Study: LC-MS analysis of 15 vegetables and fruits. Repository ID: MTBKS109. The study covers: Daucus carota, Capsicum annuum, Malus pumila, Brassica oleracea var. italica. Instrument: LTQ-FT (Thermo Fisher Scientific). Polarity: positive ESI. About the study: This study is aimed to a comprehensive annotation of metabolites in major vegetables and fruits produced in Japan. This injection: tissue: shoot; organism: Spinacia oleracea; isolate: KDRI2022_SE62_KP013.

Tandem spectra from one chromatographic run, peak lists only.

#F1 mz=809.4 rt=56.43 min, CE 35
tall:
647.6	786.6	622.1	747.5
medium:
545.6	776.8	791.5

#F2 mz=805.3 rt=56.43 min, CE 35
tall:
773.2	643.2	611.3

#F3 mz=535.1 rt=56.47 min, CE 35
tall:
359.1

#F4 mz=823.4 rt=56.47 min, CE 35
tall:
823.5	704.2
medium:
456.1

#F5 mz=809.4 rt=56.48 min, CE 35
tall:
777.4	407.3
medium:
791.3	644.3	647.2	295.1	646.2

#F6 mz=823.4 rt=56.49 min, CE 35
tall:
792.2	806.5	748.3
medium:
778.0	644.4	764.4	488.3	452.3	726.2	522.8	782.1	518.2	638.0	388.9	553.4	805.3
short:
489.2	413.1	662.5	781.4	569.3	788.6	743.3	628.3	438.0

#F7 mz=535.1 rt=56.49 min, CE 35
tall:
359.2	360.1

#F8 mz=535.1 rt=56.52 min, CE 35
tall:
359.1

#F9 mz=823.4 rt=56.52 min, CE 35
tall:
806.2	307.7	555.3	778.7	779.7	619.5	590.2
medium:
557.1

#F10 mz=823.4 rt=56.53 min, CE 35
tall:
792.3	488.4
medium:
764.5	670.5	294.4	617.5	788.8	683.6	728.6	600.5	368.6	601.5	774.4	671.6
short:
389.5	657.1	652.5	779.3	758.3	506.5

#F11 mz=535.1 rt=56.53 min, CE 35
tall:
360.1	359.1

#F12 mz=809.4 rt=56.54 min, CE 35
tall:
778.5	294.6	792.4
medium:
647.6	769.7	457.5	554.4	712.6	520.0	623.4	766.7	544.4	438.1	698.0	641.1	690.7	565.3	689.4
short:
750.7

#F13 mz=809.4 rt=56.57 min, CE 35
tall:
778.4
medium:
792.2	732.4
short:
453.2	671.4	609.6	648.3

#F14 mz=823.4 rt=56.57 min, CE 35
tall:
792.0	806.6	480.2
medium:
638.3	764.2	652.4	781.2	795.5	661.6	641.2	678.4	515.6	499.2	570.4	380.4

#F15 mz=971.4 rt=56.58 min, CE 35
tall:
971.5	776.9

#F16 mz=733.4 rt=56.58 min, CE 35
tall:
715.1	687.2
medium:
453.2	669.2	697.2	435.4	407.3	701.3	437.4
short:
455.3	397.1	411.0

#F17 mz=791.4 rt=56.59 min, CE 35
tall:
437.3	745.4	773.4	715.2	669.3	391.2	697.2
medium:
744.8	409.4	455.3	772.6	679.4	625.5	727.1	555.3	759.3	543.1	419.4	651.3	758.6	423.1	435.3	407.0	247.1	395.3
short:
381.4	671.3	755.2	597.4	467.1	687.3	453.1	747.2	615.2	283.5	541.8

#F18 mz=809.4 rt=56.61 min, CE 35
tall:
778.4
medium:
792.4

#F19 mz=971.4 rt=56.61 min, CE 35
tall:
971.5	727.1

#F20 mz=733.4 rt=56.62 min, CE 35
tall:
715.1	687.2
medium:
453.2	435.4	669.2	455.3	437.3
short:
641.2	697.6	700.6	696.8	407.4

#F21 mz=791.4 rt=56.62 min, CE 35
tall:
437.4	745.2	773.1	715.3
medium:
669.2	391.2	409.3	697.3	625.3	455.3	671.2	759.2	453.3	419.4	555.0	727.3	755.3	577.3
short:
651.2	365.2	758.3	628.4	631.2	747.3	467.2	595.2	369.5	449.1	615.1	337.1	613.5	557.2	513.3	629.3	679.6

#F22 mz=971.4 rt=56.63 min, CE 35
tall:
497.1	669.3	910.8	474.1	939.5	954.1

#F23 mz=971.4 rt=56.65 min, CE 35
tall:
894.8	927.6	925.7	910.3	807.5

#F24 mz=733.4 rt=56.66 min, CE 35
tall:
715.2	687.3
medium:
669.2	435.3	453.2	697.3	407.3	455.3
short:
701.2	437.3	651.3	700.3	567.2

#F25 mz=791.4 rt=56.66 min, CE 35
tall:
437.2	745.2	773.1	715.2
medium:
697.2	391.3	671.2	455.4	409.3	669.2	543.2	625.3	651.1	595.6	759.4	419.5	755.3	453.5	283.2	467.1	435.3	407.4
short:
634.3	758.4	653.3	389.4	629.2	521.2	310.9	615.3	643.1	613.2	529.4	307.4	551.2

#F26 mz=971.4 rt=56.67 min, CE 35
tall:
865.3	808.9	940.3	810.6
medium:
728.0	775.1

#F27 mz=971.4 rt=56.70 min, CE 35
tall:
936.9	833.3	971.7	847.1	663.5	952.0	904.3	455.5
medium:
527.1	347.3	611.6	928.3	315.1	439.3	643.1	574.7

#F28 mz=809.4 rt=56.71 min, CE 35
tall:
779.3	778.3

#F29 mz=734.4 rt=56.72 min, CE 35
tall:
716.2	715.4	688.2
medium:
670.1	698.3	454.2	702.1	436.4	687.4	456.5	713.1	435.5	453.2	668.9	567.2	568.4	390.6	611.6	690.2
short:
577.1	217.2	397.2	407.2	410.6	412.4	586.5	438.2	437.1	392.3	294.5

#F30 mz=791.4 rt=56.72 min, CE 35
tall:
760.2
medium:
746.2	438.3	774.4
short:
437.3	745.4	715.7	698.2	670.2
